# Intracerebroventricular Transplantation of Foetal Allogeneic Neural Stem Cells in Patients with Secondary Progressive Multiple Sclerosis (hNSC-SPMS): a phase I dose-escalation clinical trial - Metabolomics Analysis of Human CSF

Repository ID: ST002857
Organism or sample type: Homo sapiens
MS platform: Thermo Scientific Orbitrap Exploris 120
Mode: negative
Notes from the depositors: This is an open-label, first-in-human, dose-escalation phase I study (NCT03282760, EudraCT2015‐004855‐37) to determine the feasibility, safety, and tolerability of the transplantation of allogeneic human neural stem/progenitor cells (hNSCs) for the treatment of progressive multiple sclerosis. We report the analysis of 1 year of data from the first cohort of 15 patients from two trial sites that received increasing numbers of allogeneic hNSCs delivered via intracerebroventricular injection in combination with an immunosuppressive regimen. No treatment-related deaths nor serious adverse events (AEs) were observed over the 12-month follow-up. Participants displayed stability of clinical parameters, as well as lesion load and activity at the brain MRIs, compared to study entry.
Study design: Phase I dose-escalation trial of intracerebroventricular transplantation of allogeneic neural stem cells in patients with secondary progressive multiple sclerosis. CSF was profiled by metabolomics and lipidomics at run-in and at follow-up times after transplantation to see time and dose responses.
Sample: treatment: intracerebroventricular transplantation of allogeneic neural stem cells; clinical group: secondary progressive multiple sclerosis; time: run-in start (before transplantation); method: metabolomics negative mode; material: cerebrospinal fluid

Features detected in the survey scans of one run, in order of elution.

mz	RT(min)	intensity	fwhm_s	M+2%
78.919	2.10	4.1e5	10	-
596.102	2.10	3.2e5	2	-
673.097	2.10	2.9e5	2	-
366.268	2.10	2.6e5	2	-
357.123	2.10	2.6e5	2	-
367.161	2.10	2.6e5	8	-
597.099	2.10	2.1e5	3	-
444.245	2.10	1.9e5	5	-
463.113	2.10	1.8e5	17	-
370.260	2.10	1.5e5	1	-
417.268	2.10	1.4e5	2	-
465.308	2.10	1.4e5	2	-
818.592	2.10	9.8e4	5	-
435.278	2.10	9.5e4	1	-
405.267	2.10	9.2e4	4	-
321.207	2.10	7.0e5	1	-
157.123	2.10	6.5e5	1	-
136.863	2.11	1.3e6	6	-
150.009	2.11	6.6e5	2	-
353.032	2.11	1.2e6	2	-
351.034	2.11	1.2e6	2	-
387.097	2.11	1.1e6	2	-
301.006	2.11	1.1e6	2	-
242.038	2.11	1.1e6	2	-
317.055	2.11	8.7e5	2	-
420.153	2.11	5.9e5	2	-
375.079	2.12	1.2e6	1	-
443.141	2.12	6.9e5	12	-
286.065	2.12	1.0e6	2	-
545.264	2.12	6.2e5	2	-
89.024	2.13	5.8e5	14	-
195.139	2.13	5.4e5	1	-
136.863	2.13	5.4e5	5	-
433.012	2.13	2.1e5	2	-
180.067	2.13	2.0e5	1	-
671.100	2.14	1.2e6	5	-
263.060	2.14	1.0e6	1	-
157.123	2.14	6.6e5	1	-
674.097	2.14	2.3e5	4	-
847.626	2.14	1.8e5	7	-
501.051	2.14	3.5e5	2	-
156.912	2.14	3.1e5	2	-
507.027	2.14	2.6e5	1	-
469.292	2.14	2.1e5	1	-
685.152	2.14	2.0e5	4	-
511.359	2.14	1.5e5	1	-
597.098	2.14	6.9e5	3	-
417.322	2.14	4.8e5	7	-
411.001	2.14	3.9e5	1	-
203.108	2.14	3.4e5	2	-
313.202	2.14	2.2e5	2	-
412.998	2.14	2.1e5	2	-
335.117	2.14	2.0e5	1	-
284.268	2.14	1.6e5	7	-
156.991	2.14	1.4e5	1	-
115.040	2.14	1.3e5	1	-
255.197	2.14	1.2e5	1	-
367.161	2.15	3.8e5	7	-
249.150	2.15	3.7e5	1	-
405.267	2.15	1.4e5	6	-
467.232	2.15	4.0e5	4	-
277.033	2.16	7.2e5	1	-
168.020	2.16	5.2e5	1	-
169.017	2.16	3.4e5	1	-
869.675	2.16	2.0e5	2	-
216.854	2.16	1.9e5	2	-
168.023	2.16	1.8e5	1	-
463.113	2.16	1.8e5	6	-
721.128	2.16	1.6e5	2	-
142.020	2.16	1.4e5	2	-
422.150	2.16	1.4e5	4	-
127.897	2.16	1.3e5	6	-
66.010	2.16	1.1e5	6	-
445.200	2.16	9.3e5	1	-
596.102	2.16	9.1e5	4	-
207.139	2.16	6.3e5	1	-
598.099	2.16	3.1e5	4	-
417.268	2.16	3.0e5	6	-
535.413	2.16	2.0e5	2	-
134.047	2.16	1.7e5	6	-
745.138	2.16	1.4e5	6	-
94.981	2.16	1.1e5	1	-
450.297	2.16	9.7e4	2	-
149.009	2.17	7.1e5	1	-
195.139	2.17	4.2e5	1	-
686.153	2.17	2.4e5	3	-
745.118	2.17	2.4e5	4	-
746.119	2.17	1.9e5	4	-
799.124	2.17	1.1e5	2	-
253.075	2.17	9.2e5	1	-
421.148	2.17	8.2e5	7	-
225.111	2.17	2.7e5	1	-
171.103	2.17	1.8e5	6	-
446.170	2.18	9.0e5	7	-
463.328	2.18	8.7e5	1	-
375.060	2.18	8.2e5	1	-
456.203	2.18	6.3e5	1	-
383.175	2.18	5.0e5	6	-
443.196	2.18	4.8e5	7	-
429.180	2.18	4.7e5	5	-
316.057	2.18	3.8e5	1	-
429.047	2.18	2.9e5	1	-
535.403	2.18	2.0e5	3	-
614.358	2.18	1.9e5	1	-
521.219	2.18	1.5e5	5	-
149.010	2.18	1.4e6	2	-
457.157	2.18	1.4e6	1	-
449.043	2.18	1.2e6	2	26
452.072	2.18	1.1e6	1	-
435.082	2.18	9.6e5	1	-
255.197	2.18	4.6e5	2	-
357.068	2.18	3.5e5	1	-
317.055	2.18	2.4e5	2	-
611.329	2.18	1.9e5	2	-
381.195	2.18	1.7e5	4	-
588.342	2.18	1.6e5	2	-
507.122	2.18	1.4e5	6	-
150.989	2.18	1.1e5	2	-
347.029	2.19	1.3e6	1	-
335.003	2.19	1.2e6	1	-
337.000	2.19	5.4e5	1	-
282.995	2.19	4.4e5	2	-
135.895	2.19	3.2e5	6	-
521.083	2.19	2.0e5	2	-
363.042	2.19	1.8e5	1	-
611.383	2.19	1.7e5	6	-
368.244	2.19	1.0e5	2	-
495.049	2.19	4.7e5	1	-
431.338	2.19	3.9e5	3	-
365.050	2.19	3.4e5	3	-
445.281	2.19	3.2e5	1	-
277.181	2.19	2.9e5	1	-
445.085	2.19	2.1e5	6	-
241.217	2.19	1.7e5	4	-
367.047	2.19	1.3e5	4	-
501.110	2.19	1.2e5	4	-
119.035	2.19	9.6e4	4	-
549.289	2.19	9.1e4	4	-
509.064	2.19	1.0e6	1	-
421.309	2.19	4.3e5	2	-
409.136	2.19	3.3e5	1	-
377.300	2.19	2.9e5	4	-
209.155	2.19	2.5e5	1	-
426.185	2.19	2.3e5	2	-
403.325	2.19	2.2e5	4	-
247.044	2.19	2.2e5	2	-
451.291	2.19	1.6e5	4	-
307.200	2.19	1.5e5	6	-
747.116	2.19	1.5e5	5	-
255.233	2.20	1.4e6	11	-
161.046	2.20	9.4e5	1	-
227.165	2.20	3.0e5	1	-
426.188	2.20	2.6e5	6	-
334.137	2.20	2.6e5	1	-
367.222	2.20	2.6e5	7	-
408.269	2.20	2.4e5	6	-
112.988	2.20	2.3e5	4	-
335.135	2.20	2.0e5	1	-
423.306	2.20	1.6e5	3	-
391.125	2.20	1.4e5	3	-
217.123	2.20	1.2e5	1	-
227.794	2.20	1.1e5	4	-
102.957	2.20	1.1e5	2	-
138.860	2.20	1.0e5	4	-
406.307	2.20	9.8e4	2	-
344.175	2.20	9.6e4	3	-
185.118	2.20	8.0e4	2	-
468.290	2.20	1.3e6	12	-
519.391	2.20	8.9e5	6	-
283.264	2.20	8.2e5	11	-
375.079	2.20	7.9e5	1	-
313.238	2.20	7.5e5	1	-
411.170	2.20	6.7e5	8	-
315.021	2.20	3.9e5	2	-
253.181	2.20	2.8e5	1	-
743.140	2.20	2.5e5	4	-
474.388	2.20	1.7e5	3	-
447.172	2.20	1.3e5	3	-
182.955	2.20	1.2e5	2	-
869.675	2.20	1.2e5	3	-
534.355	2.20	1.2e5	4	-
497.168	2.20	1.2e5	3	-
502.419	2.20	1.1e5	3	-
421.262	2.20	7.4e4	2	-
327.218	2.21	9.3e5	1	-
136.892	2.21	7.6e5	4	-
894.156	2.21	7.5e5	5	-
253.217	2.21	2.5e5	4	-
701.594	2.21	2.1e5	7	-
670.175	2.21	1.9e5	5	-
579.357	2.21	1.4e5	3	-
387.294	2.21	1.4e5	3	-
137.892	2.21	1.4e5	3	-
898.152	2.21	1.4e5	2	-
611.402	2.21	1.3e5	3	-
115.076	2.21	1.2e5	3	-
536.406	2.21	1.1e5	2	-
393.312	2.21	9.7e4	3	-
653.358	2.21	8.6e4	2	-
804.612	2.21	8.1e4	2	-
269.249	2.21	7.6e4	3	-
313.097	2.21	1.2e6	1	-
403.289	2.21	6.8e5	6	-
311.063	2.21	6.2e5	1	-
418.344	2.21	2.4e5	7	-
352.202	2.21	2.4e5	3	-
92.928	2.21	1.8e5	4	-
361.278	2.21	1.8e5	5	-
527.253	2.21	1.3e5	6	-
348.203	2.21	1.1e5	4	-
940.162	2.21	9.2e4	3	-
469.103	2.21	9.0e4	2	-
818.591	2.21	7.9e4	1	-
236.096	2.21	7.7e4	3	-
74.991	2.21	7.4e4	2	-
517.046	2.22	8.6e5	1	48
241.181	2.22	8.2e5	1	-
463.059	2.22	5.0e5	1	-
302.022	2.22	3.5e5	2	-
544.065	2.22	3.4e5	1	-
279.197	2.22	3.4e5	1	-
318.980	2.22	2.7e5	1	-
392.317	2.22	2.5e5	5	-
377.004	2.22	2.4e5	2	-
381.030	2.22	1.6e5	2	-
149.061	2.22	1.5e5	4	-
283.155	2.22	8.9e5	1	-
391.019	2.22	8.8e5	1	-
451.040	2.22	4.3e5	2	-
353.200	2.22	3.1e5	7	-
385.260	2.22	2.1e5	1	-
479.118	2.22	1.9e5	4	-
284.974	2.22	1.8e5	2	-
343.249	2.22	1.1e5	1	-
522.137	2.22	9.8e4	3	-
212.835	2.22	9.5e4	2	-
311.223	2.23	8.3e5	2	-
136.892	2.23	7.9e5	2	-
306.197	2.23	6.6e5	5	-
417.341	2.23	1.1e6	5	-
225.008	2.23	1.0e6	2	-
240.023	2.23	8.5e5	1	-
405.286	2.23	7.5e5	2	-
895.155	2.23	6.8e5	5	29
307.194	2.23	6.3e5	9	-
449.295	2.23	4.8e5	6	-
301.030	2.23	3.5e5	2	-
520.394	2.23	3.5e5	4	-
391.288	2.23	3.1e5	3	-
405.304	2.23	3.1e5	3	-
269.212	2.23	3.0e5	3	-
821.116	2.23	2.3e5	4	-
655.159	2.23	2.2e5	4	-
617.482	2.23	2.0e5	3	-
381.241	2.23	2.0e5	2	-
433.012	2.23	1.9e5	1	-
391.271	2.23	1.5e5	1	-
227.005	2.23	1.5e5	1	-
614.358	2.23	1.5e5	2	-
385.082	2.23	1.5e5	1	-
939.161	2.23	1.5e5	2	-
153.869	2.23	1.4e5	4	-
418.325	2.23	1.3e5	3	-
339.236	2.23	1.3e5	2	-
94.925	2.23	1.3e5	4	-
817.159	2.23	1.2e5	2	-
585.529	2.23	1.0e5	2	-
795.166	2.23	9.8e4	3	-
306.201	2.23	1.2e6	5	-
389.077	2.23	1.2e6	1	-
893.156	2.23	9.9e5	4	-
367.215	2.23	8.7e5	5	-
83.050	2.23	7.0e5	1	-
225.150	2.23	6.5e5	2	-
426.052	2.23	6.4e5	1	-
339.179	2.23	6.3e5	1	-
435.082	2.23	6.1e5	1	-
803.106	2.23	5.4e5	5	-
665.449	2.23	4.1e5	1	-
669.175	2.23	4.1e5	5	-
449.098	2.23	3.8e5	1	-
353.163	2.23	3.5e5	1	-
368.265	2.23	2.5e5	4	-
501.416	2.23	2.2e5	3	-
281.249	2.23	2.1e5	7	-
427.182	2.23	1.8e5	5	-
509.261	2.23	1.7e5	7	-
226.007	2.23	1.6e5	2	-
954.123	2.23	1.1e5	1	-
466.310	2.23	1.1e5	2	-
363.185	2.23	1.1e5	4	-
115.004	2.23	1.0e5	2	-
183.139	2.24	7.4e5	1	-
243.197	2.24	5.5e5	1	-
451.023	2.24	3.8e5	2	-
389.041	2.24	2.7e5	1	-
160.936	2.24	1.6e5	6	-
401.141	2.24	1.4e5	2	-
256.846	2.24	1.2e5	3	-
159.939	2.24	1.2e5	4	-
599.060	2.24	1.1e6	2	-
376.024	2.24	6.4e5	2	-
577.049	2.24	1.9e5	1	-
379.216	2.25	7.6e5	1	-
377.022	2.25	6.3e5	2	-
575.070	2.25	4.4e5	2	-
448.064	2.25	4.2e5	2	-
529.070	2.25	2.6e5	2	-
236.096	2.25	1.8e5	2	-
511.080	2.25	1.7e5	2	-
134.866	2.25	1.3e6	7	-
445.239	2.25	1.2e6	16	-
407.265	2.25	1.1e6	12	-
432.033	2.25	8.9e5	2	-
216.854	2.25	7.4e5	7	-
302.985	2.25	5.3e5	2	-
469.283	2.25	5.3e5	3	-
403.270	2.25	3.5e5	2	-
161.914	2.25	3.2e5	5	-
805.104	2.25	3.1e5	4	-
588.341	2.25	2.9e5	2	-
485.020	2.26	1.0e6	1	-
433.066	2.26	1.0e6	1	-
343.171	2.26	9.1e5	5	-
248.080	2.26	8.6e5	1	-
487.017	2.26	7.8e5	1	-
473.385	2.26	6.3e5	1	-
932.129	2.26	4.5e5	2	-
454.274	2.26	4.0e5	6	-
471.264	2.26	4.0e5	3	-
930.134	2.26	3.9e5	2	-
329.288	2.26	3.8e5	5	-
312.172	2.26	3.2e5	9	-
146.966	2.26	3.2e5	2	-
589.336	2.26	3.0e5	2	-
447.064	2.26	1.3e6	3	-
528.070	2.26	7.2e5	2	-
444.245	2.26	6.1e5	16	-
525.201	2.26	5.4e5	4	-
82.954	2.26	3.1e5	17	-
125.900	2.26	2.8e5	6	-
253.142	2.27	1.4e6	2	-
136.863	2.27	8.3e5	4	-
302.023	2.27	2.7e5	1	-
123.902	2.27	8.4e5	20	-
471.080	2.28	1.4e6	1	-
507.012	2.28	1.3e6	1	-
743.139	2.28	1.1e6	1	41
509.010	2.28	9.0e5	1	-
226.987	2.28	7.7e5	1	-
78.919	2.28	5.8e5	62	-
581.104	2.28	5.8e5	1	-
479.108	2.28	5.5e5	1	-
503.068	2.28	4.5e5	2	-
493.124	2.28	3.7e5	1	-
587.220	2.28	3.1e5	1	-
417.322	2.28	3.0e5	7	-
527.021	2.28	2.3e5	2	-
223.798	2.28	2.0e5	2	-
561.018	2.28	2.0e5	2	-
201.906	2.28	1.9e5	5	-
366.168	2.28	1.7e5	3	-
367.161	2.28	1.6e5	3	-
745.118	2.28	1.5e5	3	-
954.123	2.28	2.0e5	3	-
94.981	2.28	1.9e5	8	-
540.094	2.28	1.8e5	3	-
427.182	2.28	1.8e5	5	-
595.102	2.28	6.2e5	2	34
66.010	2.28	1.4e5	3	-
301.006	2.29	8.3e5	1	-
242.038	2.29	5.8e5	1	-
523.062	2.29	5.6e5	2	-
282.995	2.29	5.2e5	2	-
157.123	2.29	2.2e5	6	-
255.197	2.29	2.0e5	2	-
418.344	2.29	2.0e5	8	-
101.024	2.29	1.7e5	2	-
387.097	2.29	1.4e6	1	-
134.865	2.29	1.3e6	23	-
463.095	2.29	1.1e6	1	21
356.084	2.29	7.9e5	1	-
357.014	2.29	7.0e5	1	-
526.091	2.29	6.7e5	1	-
339.200	2.29	6.4e5	10	-
167.020	2.29	5.1e5	2	-
243.036	2.29	3.3e5	1	-
89.042	2.29	3.2e5	1	-
439.183	2.29	2.4e5	1	-
379.216	2.29	2.2e5	1	-
138.860	2.29	1.7e5	6	-
579.071	2.29	1.4e5	2	-
463.059	2.30	9.6e5	2	26
539.092	2.30	7.6e5	2	-
619.283	2.30	6.9e5	1	-
125.900	2.30	4.1e5	9	-
929.133	2.30	3.1e5	8	-
399.275	2.30	2.8e5	1	-
469.292	2.30	2.2e5	2	-
715.126	2.30	2.1e5	3	-
